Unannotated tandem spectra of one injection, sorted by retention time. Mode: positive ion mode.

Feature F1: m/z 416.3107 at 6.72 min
157.102  999; 413.329  902;
401.355  860; 97.030  763;
414.374  731; 295.208  720;
315.896  677; 129.135  655;
383.321  655; 129.076  645;
163.118  602; 225.165  580;
229.160  580; 77.922  559;
135.082  559; 146.124  559;
171.104  559; 365.323  559;
414.257  559; 95.090  548;
166.151  548; 188.094  537;
211.154  526; 228.050  526;
413.225  526; 239.177  516;
350.185  516; 168.141  505

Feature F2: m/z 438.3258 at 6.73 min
436.315  999; 107.085  814;
435.306  628; 185.130  588;
394.287  483; 409.334  459;
293.211  443; 169.045  427;
419.348  427; 209.118  419;
95.089  411; 105.068  411;
351.224  411; 373.195  411;
161.133  403; 213.106  403;
317.166  403; 342.764  403;
406.346  403; 173.124  395;
313.321  395; 163.140  387;
232.177  387; 241.168  387;
380.169  387; 392.808  387;
417.176  387; 91.050  379

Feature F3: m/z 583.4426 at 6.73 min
581.369  999; 211.099  459;
580.408  355; 173.097  264;
283.139  261; 518.397  219;
269.209  216; 303.158  212;
396.331  212; 317.178  209;
111.119  202; 253.114  202;
233.178  198; 235.128  198;
351.176  198; 572.103  198;
268.154  191; 319.237  188;
394.879  188; 474.498  188;
219.072  184; 223.097  184;
237.093  184; 325.195  184;
400.224  184; 401.243  184;
504.276  184; 179.143  181

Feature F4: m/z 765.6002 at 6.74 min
763.482  999; 763.437  446;
761.526  381; 173.064  377;
211.087  328; 437.280  303;
763.563  295; 433.291  278;
677.450  278; 717.451  278;
241.149  270; 504.843  270;
207.111  266; 123.045  258;
617.499  258; 119.084  250;
455.286  246; 453.291  241;
415.208  237; 288.173  233;
251.126  229; 253.107  229;
637.177  229; 191.147  225;
423.737  225; 289.257  221;
399.397  221; 400.435  221

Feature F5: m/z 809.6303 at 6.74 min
184.073  999; 807.536  837;
465.333  593; 335.218  531;
345.176  481; 385.207  481;
805.517  481; 365.140  475;
531.356  475; 447.285  449;
483.330  449; 806.566  443;
97.102  406; 168.066  406;
497.281  406; 137.130  393;
453.323  387; 413.205  381;
494.288  368; 367.223  362;
137.100  350; 192.102  350;
351.224  350; 348.201  343;
416.287  343; 195.099  337;
397.238  337; 437.357  337

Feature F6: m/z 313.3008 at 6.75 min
161.096  999; 135.044  473;
146.070  390; 162.098  250;
105.070  202; 118.077  139;
115.052  126; 91.057  120;
117.072  120; 107.050  116;
177.050  106; 163.128  105;
149.058  95; 147.039  85;
115.075  77; 116.059  77;
147.075  75; 118.098  73;
131.051  73; 150.072  70;
203.107  70; 94.044  69;
122.834  67; 284.146  67;
155.010  66; 297.308  66;
109.061  59; 311.168  59

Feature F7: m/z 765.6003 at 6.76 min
763.460  999; 465.336  627;
762.509  574; 512.335  436;
761.430  377; 375.191  335;
763.311  329; 439.809  319;
228.185  308; 478.250  308;
427.301  303; 493.255  303;
184.995  298; 356.138  298;
763.578  298; 87.980  292;
175.152  292; 138.095  287;
155.082  287; 173.131  287;
463.339  287; 716.992  287;
209.117  282; 657.504  282;
153.050  276; 308.140  276;
213.138  271; 217.117  271

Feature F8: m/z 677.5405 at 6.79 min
675.436  999; 349.275  778;
493.334  587; 674.436  551;
365.130  511; 111.081  476;
674.488  465; 175.142  436;
175.108  424; 401.223  377;
119.090  372; 669.394  372;
133.099  360; 318.853  348

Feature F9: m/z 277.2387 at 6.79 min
151.063  999; 150.055  799;
134.060  440; 166.087  403;
152.066  188; 167.093  57;
135.068  57; 262.182  44;
106.067  35; 151.896  35;
151.154  35; 152.087  34;
121.093  31; 149.974  30;
109.032  30; 259.043  28;
132.039  27; 153.065  27;
114.111  27; 257.158  27

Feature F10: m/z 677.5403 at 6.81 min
349.271  999; 675.424  786;
345.236  438; 350.275  417;
353.265  289; 673.440  263;
674.929  222; 184.076  197;
133.104  195; 347.250  195;
223.098  183; 363.229  177;
348.252  172; 493.324  172;
346.243  170; 313.278  165;
549.339  163; 293.210  158;
337.115  158; 209.076  156;
307.128  156; 401.753  147;
369.233  142; 388.899  142;
539.399  137; 675.552  135;
213.133  133; 390.298  133

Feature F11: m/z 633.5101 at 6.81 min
631.417  999; 333.180  332;
299.191  322; 300.201  278;
630.399  236; 319.189  213;
318.179  176; 429.260  169;
301.243  162; 353.257  162;
301.199  160; 162.134  153;
543.410  153; 133.092  151

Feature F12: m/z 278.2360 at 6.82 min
151.062  999; 166.087  731;
150.055  673; 134.060  415;
152.065  150; 167.085  126;
107.069  107; 135.066  56;
129.952  55; 104.860  52;
121.097  51; 150.087  51;
179.177  51; 62.897  49;
150.881  48; 175.070  48;
166.110  47; 148.196  45;
91.050  44; 96.117  43;
105.055  43; 142.930  43;
231.130  43; 105.944  42;
193.084  40; 261.140  40

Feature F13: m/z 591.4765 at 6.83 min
589.429  999; 411.362  231;
412.365  75

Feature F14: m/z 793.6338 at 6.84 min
433.155  999; 435.305  731;
437.281  690; 791.524  649;
429.260  631; 437.302  613;
436.302  595; 437.288  554;
495.339  536; 434.157  522;
429.297  500; 777.452  468;
431.309  441; 791.468  431;
250.080  409; 145.105  372;
352.832  368; 430.261  341;
434.307  341; 249.034  336;
453.302  331; 790.526  331;
517.291  313; 407.206  309;
432.305  309; 465.335  309;
317.165  300; 433.327  300

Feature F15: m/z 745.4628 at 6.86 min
384.194  999; 385.196  217;
272.069  110; 386.202  29

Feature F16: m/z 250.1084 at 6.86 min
203.073  999; 204.081  760;
176.063  744; 177.067  405;
232.078  347; 178.077  275;
179.059  179; 202.067  142;
150.041  136; 151.056  136;
163.062  118; 205.082  107;
169.064  90; 105.037  88;
220.075  88; 201.058  84;
206.094  83; 104.050  81;
130.035  77; 128.049  71;
234.081  70; 181.067  69;
233.078  66; 175.047  63;
164.043  59; 130.840  58;
121.106  57; 127.040  57

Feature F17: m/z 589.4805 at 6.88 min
411.362  999; 317.172  597;
587.402  456; 412.362  410;
381.291  369; 587.364  340;
167.105  298; 586.383  298;
291.156  286; 109.103  265;
121.100  249; 216.092  245;
223.093  245; 123.086  240;
149.093  240; 95.081  232;
297.212  232; 151.155  220;
234.236  220; 296.215  220;
148.071  215; 331.157  215;
410.244  215; 110.117  211;
172.112  211; 230.144  211;
243.127  211; 246.118  211

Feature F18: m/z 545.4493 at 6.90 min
543.381  999; 199.108  695;
167.075  661; 123.117  573;
187.113  573; 313.212  565;
335.253  556; 483.357  530;
111.077  522; 169.102  522;
177.107  522; 503.343  522;
308.156  504; 462.477  504;
491.315  487; 105.072  469;
137.058  460; 286.191  452;
286.147  443; 307.113  443;
121.104  434; 319.205  434;
518.255  434; 77.040  426;
151.113  426; 309.699  426;
320.212  426; 541.688  426

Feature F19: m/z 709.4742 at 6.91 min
707.470  999; 705.468  392;
707.959  303; 706.486  300;
182.104  293; 135.077  287;
105.070  280; 705.543  274;
379.278  270; 324.184  264;
349.269  251; 547.391  247;
397.202  241; 495.294  241;
645.466  228; 705.435  228;
467.253  224; 107.087  214;
135.123  204; 469.230  204;
239.129  201; 649.473  195;
666.433  195; 330.072  191;
171.109  188; 123.048  185;
211.217  185; 353.246  185

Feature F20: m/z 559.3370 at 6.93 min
261.148  999; 557.384  888;
439.336  585; 479.327  497;
142.940  456; 196.097  322;
319.229  318; 125.097  281;
327.224  276; 261.832  272;
556.351  267; 179.112  262;
163.176  258; 258.257  258;
499.336  258; 185.141  253;
471.246  249; 165.128  244;
148.977  239; 504.352  239;
145.100  235; 201.172  235;
230.991  235; 262.144  235;
314.265  235; 355.820  235;
150.022  230; 163.082  230

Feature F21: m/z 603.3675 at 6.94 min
601.459  999; 600.455  937;
483.364  504; 601.384  357;
142.938  345; 523.353  256;
125.935  253; 599.443  247;
239.083  242; 485.360  227;
261.145  221; 565.357  215;
221.110  206; 409.330  197;
484.374  195; 220.755  191;
201.926  183; 563.399  183;
601.846  180; 505.324  177;
584.032  177; 143.090  174;
158.088  171; 304.222  171;
597.317  171; 95.086  168;
483.301  168; 243.122  165

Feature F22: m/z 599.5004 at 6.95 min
483.364  999; 597.379  496;
447.311  425; 391.284  401;
193.162  389; 501.373  389;
514.982  383; 125.095  371;
383.861  371; 540.794  371;
523.361  365; 256.145  341;
313.272  341; 351.288  329;
193.082  323; 287.204  323;
321.262  323; 131.085  317;
206.038  317; 506.325  317;
450.424  311; 111.043  305;
147.056  305; 187.116  305;
201.124  305; 596.389  305;
249.141  299; 108.955  293

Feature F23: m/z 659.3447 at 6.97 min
657.422  999; 657.460  992;
159.117  567; 657.527  567;
656.471  537; 656.714  529;
261.147  514; 641.421  514;
365.133  470; 325.263  462;
521.324  447; 123.066  440;
333.143  440; 147.121  432;
197.134  432; 349.118  432;
212.102  425; 263.127  425;
319.177  425; 161.072  417;
519.317  417; 105.072  410;
208.067  410; 503.294  410;
333.233  403; 397.202  403;
96.994  395; 159.918  395

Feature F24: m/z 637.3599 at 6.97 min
337.024  999; 581.241  769;
393.086  535; 147.117  476;
525.180  433; 635.430  408;
582.237  314; 239.045  291;
163.018  281; 141.068  180;
526.188  172; 125.053  162;
321.198  162; 359.200  156;
394.090  156; 189.162  150;
417.237  150; 335.176  146;
295.109  142; 333.164  137;
227.057  135; 325.271  135;
190.101  129; 210.198  127;
283.098  119; 484.307  119;
121.102  117; 76.020  115

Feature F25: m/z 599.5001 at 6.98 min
143.083  999; 105.072  978;
221.072  978; 317.173  819;
447.304  733; 340.346  691;
597.441  691; 596.371  659;
151.030  648; 285.122  627;
171.062  606; 178.080  606;
232.138  606; 333.174  595;
142.076  585; 148.126  585;
372.224  585; 144.093  574;
397.341  574; 356.258  553;
119.084  542; 196.136  542;
289.216  542; 268.173  532;
335.194  532; 505.371  532;
193.040  521; 293.006  521

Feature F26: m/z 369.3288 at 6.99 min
214.166  999; 119.094  982;
145.104  929; 78.973  911;
131.088  911; 227.192  911;
156.091  894; 178.172  876;
337.059  876; 275.778  859;
95.051  841; 172.112  789;
191.174  789; 117.074  771;
93.006  719; 105.068  719;
171.114  701; 175.900  701;
200.147  701; 206.198  701;
351.179  701; 367.330  701;
83.975  683; 142.073  683;
219.207  683; 248.818  683;
107.085  666; 115.052  666

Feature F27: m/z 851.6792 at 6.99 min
848.536  999; 849.554  924;
847.526  841; 126.842  626;
509.303  616; 170.099  607;
311.226  598; 402.259  579;
547.359  570; 529.167  551;
425.236  541; 756.805  541;
267.122  532; 318.190  532;
436.270  532; 189.975  523;
451.333  514; 457.282  514;
263.117  504; 848.587  504;
134.106  495; 221.134  495;
393.251  495; 588.417  495;
225.108  485; 365.133  485;
388.115  485; 540.313  485

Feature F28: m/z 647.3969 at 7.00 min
527.388  999; 528.394  664;
645.410  402; 643.429  346;
325.270  339; 543.375  339;
283.138  321; 265.101  313;
568.394  302; 567.378  287;
142.939  280; 200.133  280;
223.149  280; 319.177  273;
425.293  262; 644.449  258;
345.236  251; 633.424  240;
645.506  236; 612.433  232;
391.282  229; 335.256  214;
187.151  206; 389.084  206;
529.369  206; 585.430  206;
645.723  206; 132.046  203

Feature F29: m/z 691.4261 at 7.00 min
571.415  999; 689.467  338;
142.937  154; 417.233  147;
572.424  132; 239.089  128;
365.143  124; 673.455  116;
390.175  113; 628.420  111;
469.305  108; 447.304  105;
573.419  103; 337.231  101;
375.239  101; 673.752  101;
679.364  101; 335.194  100;
621.398  97; 374.240  92;
137.090  90; 105.068  87;
151.045  87; 221.154  87;
325.264  87; 405.292  87;
660.542  87; 96.115  86

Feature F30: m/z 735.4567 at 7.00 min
615.440  999; 142.939  484;
733.500  458; 239.080  310;
733.482  310; 313.220  303;
616.441  264; 732.480  230;
717.439  197; 672.438  186;
122.106  181; 617.453  181;
288.152  179; 211.084  173;
329.162  163; 453.245  160;
601.713  160; 321.155  155;
677.448  153; 434.243  147;
437.244  147; 732.587  147;
195.058  145; 209.081  145;
283.115  142; 169.159  140;
288.091  140; 467.368  140

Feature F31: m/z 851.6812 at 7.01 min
849.501  999; 847.549  990;
331.207  849; 239.155  796;
849.521  778; 435.302  760;
267.121  742; 393.221  742;
849.538  716; 365.179  690;
397.194  672; 273.168  646;
473.337  646; 849.018  566;
295.192  557; 313.275  557;
453.319  557; 105.068  539;
282.117  539; 523.344  539;
179.097  531; 457.322  531;
790.152  531; 538.295  513;
213.120  504; 219.133  495;
292.118  495; 454.327  495

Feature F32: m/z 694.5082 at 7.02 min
691.364  999; 692.370  354;
692.459  115; 690.464  50;
349.276  34; 365.136  34;
381.199  32; 350.299  31;
692.569  31; 451.306  30;
375.201  29; 275.128  28;
199.121  26; 546.846  26;
290.140  25; 601.835  25;
494.159  25; 672.464  25;
294.182  24; 360.231  24;
572.423  24; 111.077  24;
138.098  24; 337.107  24;
681.449  24; 506.269  23;
690.396  23; 235.204  23

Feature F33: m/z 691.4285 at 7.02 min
571.419  999; 689.449  278;
572.412  250; 142.938  248;
423.286  212; 447.301  175;
437.263  169; 265.101  155;
253.156  145; 261.147  127;
301.187  123; 461.254  120;
239.089  116; 647.386  116;
587.403  114; 228.988  111;
287.152  111; 147.121  109;
309.176  103; 676.428  103;
137.097  102; 243.166  100;
417.265  100; 689.080  100;
231.142  98; 361.165  98;
552.711  98; 631.425  98

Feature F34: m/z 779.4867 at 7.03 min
659.469  999; 660.473  506;
485.276  412; 777.523  387;
776.502  367; 184.072  351;
775.502  316; 127.107  284;
775.450  277; 437.334  261;
493.350  258; 694.939  248;
699.455  232; 435.285  229;
205.893  225; 244.136  225;
628.387  219; 435.329  216;
719.496  216; 649.756  200;
195.061  190; 610.884  190;
253.102  184; 371.188  184;
692.462  184; 762.483  184;
145.107  180; 691.384  180

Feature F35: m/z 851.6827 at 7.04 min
849.563  999; 779.422  936;
431.277  894; 131.088  842;
523.305  810; 379.169  789;
809.447  779; 206.150  757;
656.022  757; 365.187  736;
847.456  705; 505.329  684;
848.545  684; 245.137  673;
733.492  673; 331.210  663;
672.426  663; 849.474  652;
147.979  642; 235.200  642;
137.909  631; 849.521  631;
233.123  621; 377.220  621;
527.322  621; 94.077  610;
125.093  610; 647.366  610

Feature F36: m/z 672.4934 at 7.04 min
347.256  999; 669.431  422;
670.437  383; 589.437  312;
348.258  303; 670.481  242;
417.281  182; 421.235  165;
668.422  163; 313.207  161;
313.269  157; 401.226  146;
576.329  136; 325.209  132;
187.145  128; 333.237  125;
112.051  121; 349.259  121;
479.361  121; 655.930  121;
147.075  117; 271.164  117;
448.097  117; 166.056  115;
261.153  115; 363.232  115;
230.124  113; 295.353  113

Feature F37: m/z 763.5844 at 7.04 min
761.513  999; 761.487  854;
491.289  692; 630.423  656;
437.306  578; 761.426  481;
435.273  457; 759.453  433;
187.238  403; 695.480  403;
759.507  367; 507.275  361;
135.084  349; 694.423  349;
351.291  343; 403.217  343;
557.378  343; 629.904  343;
279.124  337; 539.750  337;
125.057  325; 185.022  325;
267.126  325; 539.316  325;
477.230  319; 111.079  313;
249.104  313; 619.427  313

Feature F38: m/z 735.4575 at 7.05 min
615.442  999; 733.504  911;
731.475  706; 732.477  596;
417.234  519; 390.287  513;
733.475  497; 143.099  403;
393.206  397; 556.461  375;
659.457  370; 616.453  353;
441.341  337; 713.764  337;
134.057  326; 167.104  320;
426.221  320; 691.505  320;
496.465  309; 107.085  303;
145.104  303; 665.439  303;
135.952  298; 137.063  298;
161.097  298; 252.066  298;
91.054  292; 115.050  292

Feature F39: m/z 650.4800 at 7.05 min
648.410  999; 347.261  883;
647.442  674; 647.335  595;
211.091  469; 465.303  372;
307.186  362; 327.281  348;
648.348  348; 629.423  330;
589.861  325; 607.392  325;
448.366  311; 523.362  311;
633.424  311; 501.213  297;
143.111  293; 196.975  293;
425.337  293; 199.093  279;
321.163  279; 411.327  279;
566.442  274; 648.112  274;
116.893  269; 323.179  269;
249.148  265; 647.526  265

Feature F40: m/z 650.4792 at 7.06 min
648.440  999; 647.440  739;
335.178  379; 315.196  363;
347.258  339; 349.270  318;
281.140  314; 647.348  310;
648.104  302; 449.288  290;
647.725  286; 496.305  282;
533.391  277; 315.168  261;
325.201  253; 166.102  249;
648.752  249; 461.311  245;
409.249  241; 196.102  237;
102.067  228; 325.170  224;
355.148  224; 393.243  224;
144.076  220; 293.125  220;
354.350  220; 606.714  220

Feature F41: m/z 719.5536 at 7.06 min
717.488  999; 463.250  874;
417.216  460; 419.223  449;
95.084  443; 347.258  443;
650.421  431; 403.240  420;
365.128  391; 505.317  374;
494.274  369; 234.117  357;
145.099  352; 355.242  335;
391.276  335; 301.219  329;
538.845  329; 335.182  323;
124.939  318; 228.110  318;
282.131  318; 204.119  312;
532.333  312; 213.190  306;
333.204  306; 132.085  301;
144.141  301; 460.272  301

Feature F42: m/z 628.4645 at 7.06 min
625.405  999; 317.169  894;
625.445  782; 348.248  759;
333.162  691; 197.075  639;
593.456  624; 133.098  511;
301.141  503; 210.121  488;
123.090  481; 215.154  466;
319.063  466; 626.428  466;
334.214  459; 441.339  451;
603.974  443; 155.103  436;
390.254  428; 217.025  421;
293.207  421; 361.239  421;
448.303  413; 583.378  413;
215.128  406; 347.259  406;
409.277  406; 107.089  398

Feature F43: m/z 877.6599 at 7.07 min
875.581  999; 123.079  984;
501.353  700; 874.581  678;
650.406  663; 283.021  619;
435.297  619; 419.236  529;
417.298  522; 175.002  514;
325.065  484; 121.100  477;
875.525  469; 171.008  462;
471.289  462; 574.230  455;
191.108  447; 279.120  440;
557.335  440; 375.253  432;
660.204  432; 673.427  432;
240.131  425; 379.134  425;
441.203  425; 163.069  417;
206.058  417; 667.356  417

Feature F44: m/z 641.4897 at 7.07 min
639.417  999; 347.257  667;
638.397  397; 639.917  374;
348.258  285; 283.261  270;
269.255  259; 638.718  251;
621.596  247; 134.113  243;
373.232  243; 555.375  239;
624.482  239; 627.236  235;
230.169  224; 235.095  224;
161.097  220; 618.877  216;
191.108  212; 380.669  212;
393.335  212; 369.229  208;
633.497  208; 638.446  208;
139.046  204; 225.138  204;
265.140  204; 379.246  204

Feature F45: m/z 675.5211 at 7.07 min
347.254  999; 348.257  430;
673.434  303; 672.424  248;
672.941  219; 349.267  189;
537.322  155; 661.432  153;
349.158  139; 365.135  136;
351.212  134; 333.200  121;
223.116  114; 660.409  114;
519.428  112; 351.179  111;
563.332  109; 634.353  109;
147.809  103; 509.342  103;
641.916  103; 658.473  103;
659.566  103; 654.443  102;
180.078  98; 308.192  98;
349.199  98; 401.238  98

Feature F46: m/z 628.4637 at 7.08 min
389.251  999; 625.404  927;
626.447  878; 626.402  866;
359.213  618; 301.214  557;
607.061  535; 197.078  524;
349.256  497; 348.259  458;
307.180  430; 425.349  425;
612.423  425; 383.326  381;
386.014  370; 178.098  364;
231.211  359; 333.170  359;
428.720  359; 505.324  353;
468.219  342; 331.147  337;
383.701  331; 48.986  326;
105.068  326; 302.212  315;
409.442  315; 610.879  309

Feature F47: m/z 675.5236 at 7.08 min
347.253  999; 348.258  816;
673.439  480; 672.441  237;
383.249  225; 641.958  218;
659.462  205; 531.323  203;
347.214  193; 147.118  181;
420.226  163; 173.037  156;
369.057  156; 133.108  153;
365.140  153; 107.090  151;
673.513  151; 386.214  148;
450.334  148; 452.371  148;
115.017  146; 338.177  146;
359.219  146; 419.222  146;
169.195  143; 517.376  143;
548.404  143; 657.879  143

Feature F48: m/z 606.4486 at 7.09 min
603.442  999; 603.406  883;
604.422  840; 411.353  399;
603.305  379; 313.213  376;
283.261  360; 223.128  325;
437.343  321; 280.127  306;
321.224  294; 603.516  271;
179.073  267; 317.174  259;
307.185  252; 233.124  240;
567.347  240; 283.143  232;
337.157  232; 604.324  232;
281.263  228; 451.386  228;
565.396  228; 588.639  228;
541.406  217; 328.239  213;
463.253  213; 139.112  209

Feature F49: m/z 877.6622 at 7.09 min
875.540  999; 875.597  484;
451.311  405; 874.572  378;
423.228  365; 664.447  352;
547.314  343; 479.358  325;
455.281  321; 467.342  308;
433.290  303; 603.270  303;
209.075  295; 477.306  295;
465.270  277; 443.750  273;
637.934  255; 875.398  255;
625.374  251; 748.039  251;
367.298  246; 681.469  246;
613.422  242; 191.083  238;
162.128  233; 205.080  233;
225.120  233; 263.210  233

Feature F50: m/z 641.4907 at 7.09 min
606.396  999; 606.900  973;
639.408  959; 607.395  445;
638.407  321; 359.201  263;
638.472  225; 607.898  222;
608.422  217; 527.398  185;
195.081  179; 345.200  179;
138.056  176; 451.330  170;
233.153  165; 382.191  162;
456.261  162; 588.827  162;
347.254  159; 598.357  159;
164.107  156; 265.257  156;
333.146  156; 401.908  156;
447.335  156; 605.460  156;
251.059  153; 451.914  153

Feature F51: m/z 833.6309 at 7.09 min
831.547  999; 551.301  525;
509.337  508; 505.263  497;
830.516  491; 831.510  479;
175.104  462; 184.079  456;
606.894  456; 261.218  439;
391.235  427; 785.864  416;
495.308  370; 267.153  358;
410.065  347; 511.357  341;
547.372  335; 816.578  335;
407.223  329; 428.086  329;
491.346  329; 547.310  329;
265.135  323; 289.257  323;
197.079  318; 251.163  318;
291.116  312; 105.072  306

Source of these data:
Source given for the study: LapTop
MS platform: maXis
Study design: 47 runs from 96-well plate positions, measured on a maXis instrument.
Study: LapTop v2
Repository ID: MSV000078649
